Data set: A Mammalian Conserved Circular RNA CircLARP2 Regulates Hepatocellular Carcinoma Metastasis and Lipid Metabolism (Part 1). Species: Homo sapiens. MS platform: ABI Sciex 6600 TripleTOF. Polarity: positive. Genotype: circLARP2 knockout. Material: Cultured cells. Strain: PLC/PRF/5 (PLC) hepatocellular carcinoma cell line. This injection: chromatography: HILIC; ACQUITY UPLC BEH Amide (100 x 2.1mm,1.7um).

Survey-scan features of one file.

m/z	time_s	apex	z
689.5821	897	1.7e6	1
268.2994	898	1.9e6	1
612.6069	898	1.6e6	1
638.6435	899	9.3e6	1
620.6331	899	3.9e6	1
660.6254	899	3.6e6	1
608.6330	900	1.7e7	1
980.2768	900	5.4e6	-
981.2773	900	5.4e6	1
590.6228	900	1.8e6	1
288.9214	900	1.6e6	-
698.6409	901	2.6e7	1
676.6590	901	1.6e7	1
714.6151	901	2.4e6	1
1348.2778	903	4.6e6	1
689.6426	903	4.2e6	1
292.2992	903	2.7e6	-
852.6438	903	2.6e6	1
862.7089	904	2.1e7	1
830.6612	904	1.3e7	1
577.5182	904	3.5e6	1
603.5339	904	2.3e6	1
822.7163	905	2.6e7	1
840.7268	905	1.9e7	1
660.6621	905	1.4e7	1
642.6535	905	1.9e6	1
878.6839	905	1.7e6	1
723.7322	906	7.0e6	1
252.2681	906	4.7e6	-
1300.2801	907	2.7e7	1
602.6221	907	1.3e7	1
695.7035	907	1.3e7	1
751.7633	907	1.1e7	1
737.7480	907	7.5e6	1
1345.3362	907	3.6e6	1
740.6135	907	2.9e6	1
734.5962	907	2.5e6	1
1512.3439	907	2.0e6	1
282.2785	908	1.5e7	1
368.3879	908	4.4e6	1
310.3096	908	2.0e6	-
688.5990	909	1.3e7	1
882.7296	909	3.9e6	1
845.7456	909	3.1e6	1
718.6146	909	2.1e6	1
802.5823	909	1.8e6	1
1338.2335	909	1.6e6	1
694.6807	909	5.8e6	-
856.7138	909	5.0e6	1
860.7073	910	2.7e6	1
638.6435	912	2.5e6	1
886.7240	914	5.2e6	1
698.6412	915	3.2e6	1
713.6055	916	1.6e6	1
536.4372	918	5.3e6	1
953.8038	918	1.8e6	1
288.9215	919	1.7e6	-
840.6857	921	5.2e6	1
817.6097	921	2.7e6	1
812.6541	921	1.6e6	1
795.6283	922	2.8e6	1
678.6751	922	2.1e6	1
832.7140	923	3.7e6	1
864.7248	923	1.8e6	1
884.7438	923	1.6e6	-
686.6412	924	1.6e7	1
858.7291	924	5.0e6	1
1345.9164	924	3.7e6	1
1362.9429	924	2.7e6	1
702.6150	924	1.7e6	-
1367.8980	925	2.9e6	1
674.6411	926	1.8e7	1
634.6487	926	1.0e7	1
492.5133	926	2.2e6	1
622.6488	927	5.1e6	1
602.6226	929	4.5e6	1
564.6070	930	2.1e6	1
1371.9321	931	7.3e6	1
1388.9588	931	5.4e6	1
1393.9132	931	3.8e6	1
686.6411	933	1.9e7	1
664.6592	933	1.5e7	1
628.6381	933	3.9e6	1
708.6966	933	2.0e6	1
926.7558	934	3.3e6	1
874.7242	936	8.4e6	1
1397.9480	936	5.5e6	1
1054.2956	936	4.5e6	1
1419.9274	936	2.9e6	1
652.6591	937	1.1e7	-
1414.9731	937	3.9e6	1
963.7851	937	2.6e6	1
941.8028	938	1.7e7	1
701.6043	938	1.3e7	1
696.6491	938	3.0e6	1
661.6119	938	3.0e6	1
717.5782	938	2.4e6	-
892.7162	938	2.3e6	1
967.8184	939	2.7e7	1
922.7218	939	4.0e6	1
